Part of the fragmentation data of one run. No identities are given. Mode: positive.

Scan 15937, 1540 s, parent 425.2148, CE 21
m/z;Abundance
55.918;14.7
90.977;17.0
144.133;12.4
158.964;51.2
203.085;100.0
229.192;13.2
288.922;19.1
295.821;15.9
371.099;12.2
425.215;49.1

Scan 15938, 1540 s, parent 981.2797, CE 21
m/z;Abundance
203.085;100.0
226.778;16.8
294.219;21.6
453.970;19.7
521.766;16.4
699.976;21.5
725.112;16.6
761.223;18.6
981.286;51.3

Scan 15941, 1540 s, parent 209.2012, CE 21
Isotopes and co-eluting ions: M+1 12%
m/z;Abundance
59.025;1.8
107.958;1.8
125.971;2.0
149.023;1.8
178.977;1.7
209.201;100.0

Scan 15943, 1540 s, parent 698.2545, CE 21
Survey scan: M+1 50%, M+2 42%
m/z;Abundance
118.892;13.9
183.157;13.8
202.090;27.3
221.085;27.8
225.043;24.7
239.095;21.6
295.102;23.9
334.273;15.2
369.123;30.6
393.406;16.1
494.335;15.2
576.418;16.0
698.256;100.0

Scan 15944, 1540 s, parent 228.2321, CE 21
m/z;Abundance
57.079;6.3
130.166;5.8
137.031;5.3
177.903;5.0
202.090;8.7
228.232;100.0

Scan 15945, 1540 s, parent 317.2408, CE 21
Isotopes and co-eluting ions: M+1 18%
m/z;Abundance
55.067;32.5
68.030;28.9
81.944;30.1
95.922;33.1
102.128;100.0
107.147;30.6
203.049;36.2
209.926;36.7
297.260;32.3
299.164;43.5

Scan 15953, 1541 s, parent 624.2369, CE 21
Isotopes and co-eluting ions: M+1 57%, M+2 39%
m/z;Abundance
103.864;25.0
167.866;23.9
186.849;24.2
195.799;23.4
221.084;41.3
237.781;24.0
239.095;54.2
295.103;57.2
484.218;25.4
553.075;27.6
624.236;100.0

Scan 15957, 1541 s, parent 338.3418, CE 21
m/z;Abundance
107.897;10.7
153.812;12.4
189.948;13.4
203.086;57.6
268.087;12.4
338.341;100.0

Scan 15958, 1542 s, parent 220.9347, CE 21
m/z;Abundance
69.893;14.2
90.977;64.9
115.020;14.8
138.939;14.2
165.055;18.6
174.118;13.5
180.988;14.3
203.085;100.0

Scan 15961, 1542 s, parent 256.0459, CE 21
m/z;Abundance
58.967;8.2
194.009;51.0
256.046;100.0

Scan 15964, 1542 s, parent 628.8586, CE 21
m/z;Abundance
79.001;15.0
99.871;18.5
100.882;14.2
121.061;15.1
141.000;14.7
148.060;16.3
151.046;14.1
202.077;100.0
203.085;16.7
371.101;15.9

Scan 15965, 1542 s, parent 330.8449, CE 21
m/z;Abundance
100.051;19.8
106.005;16.3
110.065;17.0
202.077;100.0
252.062;18.4
330.846;39.5

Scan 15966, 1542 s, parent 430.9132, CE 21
m/z;Abundance
50.937;16.1
97.049;14.6
98.984;39.5
111.867;15.4
158.964;46.4
202.078;100.0
203.084;25.0
208.954;21.6
320.918;20.3
353.761;16.9
368.834;17.2
374.147;17.1

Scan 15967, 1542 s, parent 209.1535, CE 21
m/z;Abundance
149.023;22.7
202.078;85.0
209.154;100.0

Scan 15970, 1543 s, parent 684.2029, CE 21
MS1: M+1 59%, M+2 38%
m/z;Abundance
73.047;4.0
202.077;14.3
203.085;3.9
221.084;8.0
225.042;6.1
239.095;6.6
281.052;4.4
299.061;6.1
301.106;3.5
341.018;8.6
355.069;22.6
359.029;28.4
429.089;42.9
684.203;100.0

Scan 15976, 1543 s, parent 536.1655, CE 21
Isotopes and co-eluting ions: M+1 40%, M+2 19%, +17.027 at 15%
m/z;Abundance
79.962;15.3
94.082;16.6
103.914;18.2
126.081;14.6
146.963;17.7
177.060;14.8
202.078;100.0
281.051;16.6
299.062;22.0
302.346;16.0
415.036;25.2
536.168;36.7

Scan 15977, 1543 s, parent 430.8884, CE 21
m/z;Abundance
68.887;14.8
98.984;20.5
100.991;13.6
158.964;34.3
202.078;100.0
203.084;13.8
208.954;23.7
347.111;14.6
361.027;18.9

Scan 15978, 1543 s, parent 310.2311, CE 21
m/z;Abundance
51.016;17.8
114.952;16.7
125.107;21.4
202.078;99.1
207.185;51.3
310.230;100.0

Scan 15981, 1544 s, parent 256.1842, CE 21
m/z;Abundance
64.022;1.5
122.996;1.6
194.009;14.5
202.078;9.1
203.085;2.0
250.019;1.6
256.184;100.0

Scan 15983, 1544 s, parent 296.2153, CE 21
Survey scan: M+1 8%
m/z;Abundance
75.940;5.3
89.097;5.8
90.977;13.4
125.107;15.4
202.078;29.3
207.185;41.5
224.758;5.5
246.205;5.4
296.216;100.0

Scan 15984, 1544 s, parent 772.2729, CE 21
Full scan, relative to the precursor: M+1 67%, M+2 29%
m/z;Abundance
98.955;19.8
134.099;20.5
202.077;100.0
203.083;22.6
249.005;21.7
544.412;22.2
702.871;23.9

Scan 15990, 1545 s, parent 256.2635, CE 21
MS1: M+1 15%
m/z;Abundance
194.009;8.8
256.263;100.0

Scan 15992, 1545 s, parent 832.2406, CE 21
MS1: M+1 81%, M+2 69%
m/z;Abundance
94.889;4.4
149.045;6.7
221.084;7.9
225.043;5.4
239.096;6.4
281.051;8.4
285.010;6.4
299.063;9.4
355.070;50.0
359.029;6.4
429.088;7.4
757.275;4.6
832.241;100.0

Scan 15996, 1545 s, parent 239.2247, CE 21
m/z;Abundance
58.995;8.3
97.025;9.4
100.094;10.8
102.128;21.8
139.954;10.6
153.952;10.9
188.895;9.8
192.051;9.9
201.774;11.2
203.085;100.0

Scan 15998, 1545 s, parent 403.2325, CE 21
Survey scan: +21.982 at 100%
m/z;Abundance
99.105;88.1
150.029;89.3
186.196;94.0
264.844;78.0
379.463;100.0

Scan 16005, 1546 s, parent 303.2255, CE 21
m/z;Abundance
51.045;28.3
102.128;100.0
133.946;30.6
146.963;30.0
201.070;30.9
248.898;43.7

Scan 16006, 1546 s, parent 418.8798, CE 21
m/z;Abundance
149.879;76.9
151.198;77.7
182.068;100.0
287.341;81.0

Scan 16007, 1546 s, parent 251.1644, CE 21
m/z;Abundance
92.890;15.6
98.984;24.3
222.757;14.8
226.236;14.0
229.912;13.4
247.767;14.8
251.164;100.0

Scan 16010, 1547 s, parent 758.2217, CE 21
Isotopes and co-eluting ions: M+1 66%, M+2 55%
m/z;Abundance
149.045;7.7
167.056;4.9
221.084;7.2
225.043;3.6
239.095;8.1
281.052;8.8
299.061;32.2
341.019;3.8
355.070;13.0
359.028;14.5
415.036;11.7
429.088;13.9
503.109;10.9
758.222;100.0

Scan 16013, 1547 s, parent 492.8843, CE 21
m/z;Abundance
102.128;100.0
153.886;20.2
158.964;58.2
244.912;20.8
267.305;18.9
310.079;22.8
423.506;18.1
492.884;26.7

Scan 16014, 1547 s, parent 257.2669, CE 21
m/z;Abundance
102.115;7.0
118.882;6.1
195.013;9.3
240.833;6.2
257.267;100.0

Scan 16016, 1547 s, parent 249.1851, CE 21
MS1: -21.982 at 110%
m/z;Abundance
58.006;14.3
65.894;15.5
71.029;14.0
92.060;15.5
214.166;16.4
249.184;100.0

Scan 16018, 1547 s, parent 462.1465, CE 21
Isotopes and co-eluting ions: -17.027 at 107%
m/z;Abundance
71.514;17.1
91.687;15.5
153.307;15.9
184.931;15.2
203.085;100.0
260.252;15.4
269.677;15.2

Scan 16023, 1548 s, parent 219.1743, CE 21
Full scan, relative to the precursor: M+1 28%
m/z;Abundance
118.139;4.9
203.086;28.0
206.922;5.3
207.987;5.3
219.174;100.0

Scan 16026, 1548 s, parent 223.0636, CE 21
m/z;Abundance
122.050;15.7
149.024;20.1
162.027;14.7
203.085;65.8
223.063;100.0

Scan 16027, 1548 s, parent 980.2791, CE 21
m/z;Abundance
138.925;95.2
389.762;100.0
445.979;92.2
462.886;86.7
514.144;95.8
625.152;95.9
980.278;99.1

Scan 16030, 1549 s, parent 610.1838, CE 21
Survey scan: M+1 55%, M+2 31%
m/z;Abundance
97.096;9.9
124.147;8.9
216.858;9.1
239.094;18.8
281.052;9.4
285.010;13.8
299.061;23.7
355.070;89.0
360.863;9.9
392.320;8.9
395.456;9.4
415.038;9.9
554.512;9.0
610.183;100.0

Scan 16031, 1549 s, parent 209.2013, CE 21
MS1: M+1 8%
m/z;Abundance
60.054;1.9
64.894;2.3
73.052;2.1
80.093;2.0
86.953;2.0
109.861;1.9
113.028;2.0
209.201;100.0

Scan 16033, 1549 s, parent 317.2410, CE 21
m/z;Abundance
62.070;31.1
102.128;100.0
214.778;32.0
266.295;36.7
276.239;34.1

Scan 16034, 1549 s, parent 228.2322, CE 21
m/z;Abundance
51.567;6.1
53.410;5.5
64.588;6.0
68.112;5.6
88.028;5.4
94.640;5.5
122.320;7.3
170.680;5.4
187.672;5.9
228.232;100.0

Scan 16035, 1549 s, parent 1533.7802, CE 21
m/z;Abundance
184.606;57.3
202.090;100.0
220.961;57.2
260.262;65.3
709.170;72.1
1039.769;64.5
1210.392;74.5

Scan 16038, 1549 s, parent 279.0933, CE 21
m/z;Abundance
57.070;23.2
103.036;10.2
149.023;82.0
149.872;10.2
167.034;33.3
203.086;63.6
243.020;11.3
279.093;100.0

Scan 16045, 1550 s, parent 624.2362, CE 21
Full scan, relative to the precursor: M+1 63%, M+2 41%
m/z;Abundance
116.945;18.6
239.095;35.4
295.104;32.1
320.120;22.7
369.121;34.9
480.069;18.6
510.874;25.0
617.372;19.4
624.236;100.0

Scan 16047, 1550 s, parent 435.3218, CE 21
m/z;Abundance
64.935;82.3
98.984;91.1
143.984;80.3
191.821;100.0
379.269;86.1
398.141;77.4

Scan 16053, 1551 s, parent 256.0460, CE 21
m/z;Abundance
51.917;6.9
58.023;6.9
194.009;68.0
203.086;61.0
256.046;100.0

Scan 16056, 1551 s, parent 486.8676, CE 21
m/z;Abundance
82.867;85.4
84.990;100.0
103.044;86.7
238.990;83.0
293.965;82.3
320.893;90.4
400.167;86.8
441.992;93.0

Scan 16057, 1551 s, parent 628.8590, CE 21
m/z;Abundance
183.146;92.4
221.139;89.2
339.166;83.1
460.552;85.5
517.868;100.0

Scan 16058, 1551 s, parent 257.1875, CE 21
m/z;Abundance
139.863;11.0
156.907;10.7
172.956;10.9
236.897;10.4
257.188;100.0

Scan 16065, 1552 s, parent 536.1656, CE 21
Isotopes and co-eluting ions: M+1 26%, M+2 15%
m/z;Abundance
115.960;28.7
122.998;22.6
140.017;24.2
299.062;47.4
415.037;51.2
463.012;25.5
536.166;100.0

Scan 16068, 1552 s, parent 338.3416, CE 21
m/z;Abundance
62.712;10.2
83.974;13.9
88.721;11.4
95.250;13.2
123.350;12.7
127.787;9.7
129.184;10.4
161.915;11.0
338.342;100.0

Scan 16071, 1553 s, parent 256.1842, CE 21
m/z;Abundance
70.020;1.6
171.049;1.6
194.009;14.2
225.185;1.7
256.184;100.0

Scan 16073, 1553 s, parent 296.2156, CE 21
m/z;Abundance
76.010;6.0
90.977;19.7
105.139;5.4
120.046;6.8
125.107;16.7
207.186;49.2
296.215;100.0

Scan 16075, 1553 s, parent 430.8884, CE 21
m/z;Abundance
98.984;93.2
158.964;79.9
169.977;73.4
430.887;100.0

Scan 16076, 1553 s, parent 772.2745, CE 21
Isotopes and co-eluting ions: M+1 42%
m/z;Abundance
203.086;100.0
234.184;17.4
327.665;20.4
468.451;20.5
551.509;21.2
772.276;42.9

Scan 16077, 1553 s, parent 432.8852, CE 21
m/z;Abundance
98.984;100.0
130.146;56.3
135.949;67.1
146.193;60.0
162.884;52.4
182.131;53.6
198.927;65.4
202.090;69.6
260.310;65.5
272.972;50.6
299.843;51.8

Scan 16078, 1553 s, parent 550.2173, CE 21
m/z;Abundance
60.649;89.7
62.569;78.9
68.766;86.2
93.624;79.3
126.645;84.6
129.793;86.9
164.532;79.2
209.246;79.2
245.264;100.0
377.490;82.4
470.156;86.5

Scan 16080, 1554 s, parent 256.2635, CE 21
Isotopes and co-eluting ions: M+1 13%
m/z;Abundance
78.061;1.0
102.091;0.9
162.136;0.9
194.009;7.8
227.986;1.1
254.060;1.1
256.263;100.0

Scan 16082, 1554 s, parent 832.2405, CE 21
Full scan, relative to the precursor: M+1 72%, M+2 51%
m/z;Abundance
221.085;9.2
239.094;6.9
281.050;6.6
299.062;17.5
342.863;4.2
355.069;46.4
359.029;7.1
398.326;4.1
401.844;4.3
415.037;7.2
429.086;7.5
503.106;4.3
558.073;5.3
832.240;100.0

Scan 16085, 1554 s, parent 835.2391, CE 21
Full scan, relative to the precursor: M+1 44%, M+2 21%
m/z;Abundance
181.023;79.9
214.891;75.6
277.051;83.0
311.032;76.7
339.002;100.0
349.936;87.9
375.144;79.9
462.480;87.5
668.954;79.9
676.958;98.7

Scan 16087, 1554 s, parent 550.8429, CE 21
m/z;Abundance
80.948;94.5
100.081;77.1
102.018;82.7
190.914;97.8
202.088;100.0
365.222;90.6
452.967;93.1
515.147;89.2

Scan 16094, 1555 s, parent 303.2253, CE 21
m/z;Abundance
96.941;18.7
102.128;34.0
169.909;21.8
202.078;100.0
271.247;17.8
299.848;18.9

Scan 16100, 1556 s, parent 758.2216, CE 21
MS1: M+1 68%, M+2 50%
m/z;Abundance
149.045;6.2
167.055;5.6
202.078;13.1
221.085;6.0
225.043;6.1
239.095;6.0
281.051;11.4
299.061;28.8
355.069;9.4
359.028;12.8
415.035;11.1
429.089;11.0
503.107;8.3
758.221;100.0

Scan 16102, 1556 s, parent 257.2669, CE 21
m/z;Abundance
58.090;6.2
60.965;5.9
86.122;6.8
103.910;5.7
107.960;6.9
202.078;39.5
257.267;100.0

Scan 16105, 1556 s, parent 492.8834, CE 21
m/z;Abundance
53.034;15.8
53.056;13.9
77.036;13.9
102.128;77.7
116.045;15.7
158.964;59.4
173.212;13.3
202.078;100.0
203.084;14.1
249.040;14.2
355.754;17.1
356.912;27.8
377.698;16.7
492.882;23.6

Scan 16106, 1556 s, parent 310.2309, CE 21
m/z;Abundance
67.945;17.9
97.991;19.7
98.971;15.8
111.841;18.9
125.107;27.9
190.111;18.9
202.078;100.0
203.083;18.7
207.186;45.9
310.231;82.3

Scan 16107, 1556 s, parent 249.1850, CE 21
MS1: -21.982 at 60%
m/z;Abundance
59.065;18.6
65.981;17.0
85.891;16.2
89.009;16.9
136.034;16.6
141.022;17.8
145.124;17.9
161.096;22.9
202.078;100.0
249.184;89.0

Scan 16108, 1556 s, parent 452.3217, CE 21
m/z;Abundance
65.969;16.0
161.195;16.5
202.078;100.0
226.866;16.4
300.702;15.4
395.427;16.4

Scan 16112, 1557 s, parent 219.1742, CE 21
m/z;Abundance
122.965;6.6
177.092;6.8
202.078;29.5
203.086;5.2
213.964;4.9
219.174;100.0

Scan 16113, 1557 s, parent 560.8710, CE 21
m/z;Abundance
78.035;12.8
79.090;13.9
103.118;14.4
153.895;16.0
158.965;27.5
169.853;13.7
202.078;100.0
253.791;14.7
512.929;15.9

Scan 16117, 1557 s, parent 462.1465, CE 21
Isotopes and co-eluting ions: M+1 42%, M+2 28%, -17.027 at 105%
m/z;Abundance
52.065;14.5
59.933;13.3
202.078;100.0
237.073;17.2

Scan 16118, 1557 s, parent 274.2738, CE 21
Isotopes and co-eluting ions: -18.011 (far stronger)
m/z;Abundance
59.708;12.2
67.800;13.5
85.740;14.5
112.353;13.4
115.843;13.2
118.416;13.5
118.657;15.0
202.078;87.8
250.529;16.1
256.387;15.6
274.274;100.0

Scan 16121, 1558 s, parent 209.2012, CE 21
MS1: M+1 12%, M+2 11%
m/z;Abundance
51.017;2.0
54.915;1.9
61.062;2.0
150.959;2.1
209.201;100.0

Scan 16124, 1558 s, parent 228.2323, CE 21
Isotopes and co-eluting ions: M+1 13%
m/z;Abundance
51.779;5.1
54.226;5.6
65.926;5.5
68.737;6.6
81.983;5.1
96.472;5.1
191.512;5.5
228.232;100.0

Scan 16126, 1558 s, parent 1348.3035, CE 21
m/z;Abundance
451.392;100.0
542.620;79.0
989.073;88.6
1013.802;92.9

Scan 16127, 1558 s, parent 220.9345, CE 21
m/z;Abundance
61.093;19.1
90.977;100.0
203.178;24.3

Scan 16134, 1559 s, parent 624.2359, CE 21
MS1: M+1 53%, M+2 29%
m/z;Abundance
142.184;24.5
221.084;38.2
225.043;30.9
239.095;39.0
260.754;26.6
295.103;37.1
302.947;24.5
369.123;38.7
624.235;100.0

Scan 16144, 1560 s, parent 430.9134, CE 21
m/z;Abundance
72.980;15.4
80.941;14.0
98.984;43.5
108.911;15.5
143.943;14.9
158.964;54.6
203.085;100.0
210.829;14.6

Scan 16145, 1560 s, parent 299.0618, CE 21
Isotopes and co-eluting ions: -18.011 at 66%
m/z;Abundance
80.016;50.4
144.043;58.1
145.838;56.0
145.904;65.0
151.126;53.1
153.993;56.3
159.115;57.1
174.797;66.9
290.783;59.2
299.061;100.0

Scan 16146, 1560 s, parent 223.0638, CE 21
m/z;Abundance
77.021;15.0
140.085;15.1
145.066;14.6
207.032;16.2
223.063;100.0

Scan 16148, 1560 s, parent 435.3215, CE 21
m/z;Abundance
135.061;87.6
219.066;100.0
277.829;80.7
278.229;82.9
293.831;82.1
330.035;79.6

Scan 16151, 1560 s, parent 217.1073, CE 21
m/z;Abundance
69.083;7.3
115.937;5.7
145.825;6.0
155.071;18.6
158.014;6.1
173.081;19.8
191.245;5.6
217.106;100.0

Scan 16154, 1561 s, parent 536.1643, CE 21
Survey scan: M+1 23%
m/z;Abundance
113.883;25.8
115.001;21.3
271.723;21.3
281.051;31.6
299.063;54.7
415.034;26.4
498.385;26.7
536.166;100.0

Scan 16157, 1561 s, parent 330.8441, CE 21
m/z;Abundance
105.068;94.6
166.988;86.2
198.250;84.9
225.939;100.0
229.994;80.9

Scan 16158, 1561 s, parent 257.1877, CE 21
m/z;Abundance
195.012;17.1
199.818;13.2
257.187;100.0

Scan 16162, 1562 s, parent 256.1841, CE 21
m/z;Abundance
57.896;1.8
81.953;1.6
115.105;1.5
118.081;1.4
125.107;1.6
194.009;13.4
203.085;11.8
256.184;100.0

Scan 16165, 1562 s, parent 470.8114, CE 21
m/z;Abundance
58.020;78.7
67.955;96.2
93.067;78.4
109.085;87.0
127.859;80.4
230.109;84.1
386.047;100.0
461.284;89.2

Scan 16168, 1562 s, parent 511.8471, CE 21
m/z;Abundance
55.920;16.2
63.038;12.2
66.006;13.4
80.089;13.4
82.000;15.5
157.062;13.3
198.841;13.0
203.086;100.0
277.824;12.3
331.734;14.8
402.784;14.0

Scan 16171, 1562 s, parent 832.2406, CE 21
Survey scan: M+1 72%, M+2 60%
m/z;Abundance
92.869;5.4
103.085;5.9
160.885;5.4
173.027;5.1
221.084;10.0
261.300;5.6
281.052;17.2
298.196;6.4
299.062;19.5
355.070;55.2
359.028;7.1
405.069;5.2
415.035;7.6
832.239;100.0

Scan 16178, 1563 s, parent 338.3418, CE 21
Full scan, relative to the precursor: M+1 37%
m/z;Abundance
59.030;14.9
87.097;14.7
88.985;16.0
109.094;15.9
158.829;17.2
166.830;17.0
179.159;17.1
180.159;16.6
210.008;16.3
338.341;100.0

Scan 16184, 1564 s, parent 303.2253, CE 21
m/z;Abundance
51.008;28.7
59.533;32.3
59.678;29.9
66.432;32.9
102.128;100.0

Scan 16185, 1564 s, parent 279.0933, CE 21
m/z;Abundance
57.070;28.1
80.948;16.7
89.973;9.8
149.023;100.0
191.880;11.6
218.978;11.8
224.901;11.5
279.093;75.5

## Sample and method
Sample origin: Homo sapiens; human cytomegalovirus
Acquired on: Thermo Orbitrap Exploris 240
Treatment: HCMV infection with vehicle (water)
Strain: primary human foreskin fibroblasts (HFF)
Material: cultured primary fibroblast cells
Time: 72 hours post infection
Method: positive mode, reversed phase C18
Run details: dna synthesis inhibtor: H20 Time
Project: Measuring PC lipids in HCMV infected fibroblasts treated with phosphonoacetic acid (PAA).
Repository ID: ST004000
